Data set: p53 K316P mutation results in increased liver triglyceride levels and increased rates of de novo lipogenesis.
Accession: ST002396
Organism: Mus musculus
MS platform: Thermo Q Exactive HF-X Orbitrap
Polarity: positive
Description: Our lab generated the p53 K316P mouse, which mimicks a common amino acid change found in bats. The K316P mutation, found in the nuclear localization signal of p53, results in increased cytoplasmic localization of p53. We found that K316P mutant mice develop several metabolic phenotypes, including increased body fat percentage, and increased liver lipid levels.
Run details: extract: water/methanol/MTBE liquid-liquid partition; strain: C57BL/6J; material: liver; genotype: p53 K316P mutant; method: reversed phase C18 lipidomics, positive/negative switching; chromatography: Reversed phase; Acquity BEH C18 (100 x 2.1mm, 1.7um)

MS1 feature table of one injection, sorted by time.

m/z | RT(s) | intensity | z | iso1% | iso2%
673.5760 | 766 | 3.7e6 | - | - | -
565.5571 | 766 | 3.5e6 | - | - | -
935.6551 | 766 | 2.8e6 | 1 | 66 | -
369.3371 | 766 | 2.1e6 | - | - | -
668.6203 | 766 | 2.0e6 | - | - | -
711.5916 | 766 | 1.5e6 | - | - | -
521.4573 | 766 | 1.1e6 | - | - | -
662.6179 | 766 | 1.1e6 | - | - | -
496.4450 | 766 | 1.1e6 | - | - | -
908.7355 | 766 | 7.4e5 | - | - | -
888.7091 | 767 | 1.3e7 | 1 | 64 | -
689.5704 | 767 | 5.6e6 | 1 | 42 | -
893.6646 | 767 | 4.0e6 | 1 | 64 | -
608.6345 | 767 | 3.6e6 | - | - | -
962.7804 | 767 | 1.8e6 | 1 | 65 | -
922.3124 | 767 | 1.8e6 | - | - | -
909.6383 | 767 | 1.6e6 | 1 | 60 | -
705.5436 | 767 | 1.2e6 | - | - | -
550.4924 | 767 | 1.2e6 | - | - | -
901.7277 | 767 | 1.1e6 | - | - | -
308.2950 | 767 | 1.1e6 | - | - | -
657.5812 | 769 | 5.9e6 | - | - | -
617.5873 | 769 | 5.6e6 | - | - | -
1054.2992 | 769 | 5.1e6 | 1 | 102 | 88
365.1061 | 769 | 1.6e6 | - | - | -
1465.9778 | 769 | 1.3e6 | - | - | -
960.7648 | 769 | 1.2e6 | - | - | -
843.6493 | 770 | 5.6e6 | 1 | 61 | -
465.3952 | 770 | 2.7e6 | - | - | -
731.5589 | 770 | 1.1e6 | - | - | -
524.4778 | 770 | 9.5e5 | - | - | -
741.6014 | 771 | 1.6e7 | 1 | 53 | 14
638.6449 | 771 | 1.1e7 | 1 | 52 | -
911.6540 | 771 | 1.0e7 | 1 | 60 | -
463.3785 | 771 | 9.8e6 | 1 | 32 | -
439.3789 | 771 | 7.4e6 | 1 | 27 | -
874.7002 | 771 | 6.8e6 | - | - | -
767.6158 | 771 | 5.9e6 | 1 | 57 | -
715.5876 | 771 | 5.2e6 | 1 | 48 | -
1040.7714 | 771 | 4.5e6 | 1 | 93 | -
757.5757 | 771 | 4.1e6 | - | - | -
437.3627 | 771 | 3.8e6 | - | - | -
1496.9677 | 771 | 1.9e6 | - | - | -
859.6216 | 771 | 1.8e6 | 1 | 68 | -
660.6285 | 771 | 1.8e6 | - | - | -
1128.8521 | 771 | 1.8e6 | 1 | 99 | -
903.7391 | 771 | 1.6e6 | - | - | -
945.6957 | 773 | 2.7e7 | 1 | 62 | -
990.7559 | 773 | 2.4e7 | 1 | 72 | -
713.5506 | 773 | 2.3e7 | 1 | 51 | -
645.4886 | 773 | 2.1e7 | 1 | 51 | -
777.6189 | 773 | 1.9e7 | 1 | 57 | 19
603.4414 | 773 | 1.6e7 | 1 | 46 | -
762.6614 | 773 | 1.4e7 | 1 | 55 | 18
535.3789 | 773 | 1.4e7 | 1 | 43 | -
710.6299 | 773 | 1.3e7 | 1 | 50 | -
671.5042 | 773 | 1.3e7 | 1 | 49 | -
659.5040 | 773 | 1.1e7 | 1 | 50 | -
840.6911 | 773 | 1.1e7 | 1 | 62 | 23
577.4256 | 773 | 9.8e6 | 1 | 52 | -
961.6695 | 773 | 9.7e6 | 1 | 65 | -
591.4417 | 773 | 9.6e6 | 1 | 36 | -
467.3160 | 773 | 9.5e6 | 1 | 33 | -
699.5358 | 773 | 8.8e6 | 1 | 43 | -
509.3635 | 773 | 8.0e6 | - | - | -
763.6042 | 773 | 7.7e6 | - | - | -
882.7315 | 773 | 7.7e6 | 1 | 78 | -
545.5089 | 773 | 7.4e6 | - | - | -
739.5666 | 773 | 6.8e6 | 1 | 59 | -
764.6074 | 773 | 6.7e6 | - | - | -
599.5552 | 773 | 6.6e6 | - | - | -
523.3792 | 773 | 6.6e6 | - | - | -
727.5659 | 773 | 6.6e6 | 1 | 57 | -
699.5944 | 773 | 6.3e6 | 1 | 41 | -
411.3473 | 773 | 6.3e6 | 1 | 29 | -
399.2534 | 773 | 6.2e6 | - | - | -
593.4576 | 773 | 5.8e6 | - | - | -
441.3004 | 773 | 5.6e6 | - | - | -
720.6867 | 773 | 5.6e6 | 1 | 48 | -
455.3161 | 773 | 5.4e6 | - | - | -
237.1123 | 773 | 5.3e6 | - | - | -
643.4724 | 773 | 5.1e6 | - | - | -
658.6507 | 773 | 5.0e6 | 1 | 42 | -
682.6708 | 773 | 4.8e6 | 1 | 47 | -
685.5188 | 773 | 4.3e6 | - | - | -
617.4573 | 773 | 4.2e6 | - | - | -
491.4102 | 773 | 4.1e6 | 1 | 41 | -
854.7056 | 773 | 4.0e6 | 1 | 74 | -
995.7113 | 773 | 4.0e6 | 1 | 79 | -
331.1906 | 773 | 3.3e6 | - | - | -
477.4464 | 773 | 3.2e6 | - | - | -
690.6768 | 773 | 3.0e6 | - | - | -
589.4259 | 773 | 2.9e6 | - | - | -
481.3321 | 773 | 2.9e6 | - | - | -
944.7497 | 773 | 2.8e6 | - | - | -
868.7189 | 773 | 2.5e6 | - | - | -
664.6608 | 773 | 2.0e6 | - | - | -
1446.9529 | 773 | 2.0e6 | - | - | -
686.6196 | 773 | 1.8e6 | - | - | -
1011.6850 | 773 | 1.6e6 | 1 | 79 | -
1512.9910 | 773 | 1.0e6 | - | - | -
788.6765 | 774 | 2.1e7 | - | - | -
793.6327 | 774 | 7.3e6 | 1 | 49 | -
897.7536 | 774 | 6.9e6 | 1 | 37 | -
604.5392 | 774 | 3.8e6 | - | - | -
507.3482 | 774 | 3.2e6 | - | - | -
830.6641 | 774 | 2.2e6 | - | - | -
809.6061 | 774 | 1.5e6 | - | - | -
934.7496 | 774 | 1.1e6 | - | - | -
602.6243 | 775 | 1.7e7 | 1 | 43 | -
282.2794 | 775 | 1.4e7 | 1 | 22 | -
869.6641 | 775 | 1.3e7 | 1 | 59 | -
1467.2522 | 775 | 9.5e6 | 1 | 99 | 60
737.7497 | 775 | 8.7e6 | 1 | 54 | -
751.7659 | 775 | 6.8e6 | 1 | 60 | -
368.3893 | 775 | 5.5e6 | - | - | -
252.2688 | 775 | 3.1e6 | - | - | -
689.6434 | 775 | 2.2e6 | - | - | -
589.4833 | 775 | 1.4e6 | - | - | -
568.4447 | 775 | 1.2e6 | - | - | -
765.5278 | 775 | 1.1e6 | - | - | -
964.7953 | 775 | 1.0e6 | - | - | -
688.6010 | 777 | 1.3e7 | 1 | 44 | -
888.7655 | 777 | 1.2e7 | 1 | 55 | -
893.7260 | 777 | 1.0e7 | 1 | 62 | -
656.6541 | 777 | 5.0e6 | - | - | -
218.6792 | 777 | 1.6e6 | - | - | -
836.5454 | 777 | 1.4e6 | - | - | -
663.3379 | 777 | 1.0e6 | - | - | -
684.6145 | 778 | 1.2e7 | 1 | 49 | -
813.6821 | 778 | 1.2e7 | - | - | -
819.6501 | 778 | 1.1e7 | 1 | 58 | 22
712.6819 | 778 | 5.2e6 | 1 | 56 | -
517.4259 | 778 | 4.9e6 | 1 | 36 | -
615.4992 | 778 | 4.6e6 | 1 | 37 | -
467.4101 | 778 | 4.5e6 | - | - | -
885.6379 | 778 | 4.3e6 | 1 | 65 | -
662.6452 | 778 | 3.3e6 | - | - | -
835.6245 | 778 | 2.8e6 | 1 | 65 | -
1395.9334 | 778 | 2.8e6 | 1 | 88 | -
871.7346 | 778 | 2.8e6 | 1 | 42 | -
774.6630 | 778 | 2.7e6 | - | - | -
1571.3313 | 778 | 2.5e6 | - | - | -
409.3315 | 778 | 1.8e6 | - | - | -
1102.7901 | 778 | 1.3e6 | - | - | -
579.5352 | 780 | 7.0e6 | - | - | -
914.7809 | 780 | 6.7e6 | 1 | 77 | -
920.7480 | 780 | 5.3e6 | - | - | -
812.5463 | 780 | 2.0e6 | - | - | -
909.6932 | 780 | 1.8e6 | - | - | -
937.6693 | 781 | 2.3e7 | 1 | 66 | -
987.6848 | 781 | 1.7e7 | 1 | 80 | 31
1421.9505 | 781 | 1.3e7 | 1 | 84 | -
619.4729 | 781 | 1.1e7 | 1 | 47 | -
1438.9756 | 781 | 5.3e6 | 1 | 80 | 36
669.4887 | 781 | 5.1e6 | - | - | -
1042.7868 | 781 | 4.7e6 | 1 | 70 | -
1443.9327 | 781 | 3.1e6 | 1 | 72 | -
958.7899 | 781 | 2.4e6 | - | - | -
1424.9584 | 781 | 2.1e6 | - | - | -
883.6790 | 781 | 1.9e6 | - | - | -
857.7551 | 781 | 1.7e6 | - | - | -
652.5386 | 781 | 1.0e6 | - | - | -
655.5671 | 781 | 9.3e5 | - | - | -
1016.7709 | 782 | 2.3e7 | 1 | 66 | -
1469.9464 | 782 | 1.7e7 | 1 | 95 | -
1488.9927 | 782 | 5.3e6 | 1 | 91 | -
1086.7958 | 782 | 4.7e6 | 1 | 53 | -
1491.9180 | 782 | 3.6e6 | 1 | 119 | -
1104.8042 | 782 | 3.3e6 | 1 | 70 | -
489.3945 | 782 | 2.0e6 | - | - | -
902.8178 | 782 | 1.9e6 | - | - | -
1050.8508 | 782 | 1.9e6 | 1 | 85 | -
1513.9140 | 782 | 1.8e6 | - | - | -
883.7791 | 782 | 1.6e6 | - | - | -
636.7028 | 782 | 1.6e6 | - | - | -
892.7924 | 782 | 1.5e6 | - | - | -
765.5777 | 782 | 8.8e5 | - | - | -
646.6499 | 784 | 2.5e7 | 1 | 50 | 13
838.6929 | 784 | 1.9e7 | 1 | 63 | -
750.6614 | 784 | 8.9e6 | 1 | 48 | -
776.6771 | 784 | 6.3e6 | 1 | 52 | -
1468.0030 | 784 | 5.5e6 | 1 | 37 | -
847.6787 | 784 | 5.0e6 | 1 | 50 | -
602.5230 | 784 | 4.9e6 | - | - | -
664.6595 | 784 | 4.2e6 | 1 | 46 | -
338.3419 | 784 | 3.8e6 | - | - | -
724.6450 | 784 | 3.7e6 | 1 | 48 | -
1451.9782 | 784 | 3.4e6 | - | - | -
755.6169 | 784 | 2.6e6 | - | - | -
628.6394 | 784 | 2.5e6 | - | - | -
687.6471 | 784 | 1.9e6 | - | - | -
698.6282 | 784 | 1.8e6 | - | - | -
565.4260 | 784 | 1.0e6 | - | - | -
1519.9625 | 785 | 2.0e7 | 1 | 86 | 46
845.6635 | 785 | 1.5e7 | - | - | -
887.6538 | 785 | 1.3e7 | 1 | 69 | 28
1128.3173 | 785 | 1.1e7 | 1 | 111 | 104
543.4412 | 785 | 8.1e6 | - | - | -
635.6536 | 785 | 7.3e6 | - | - | -
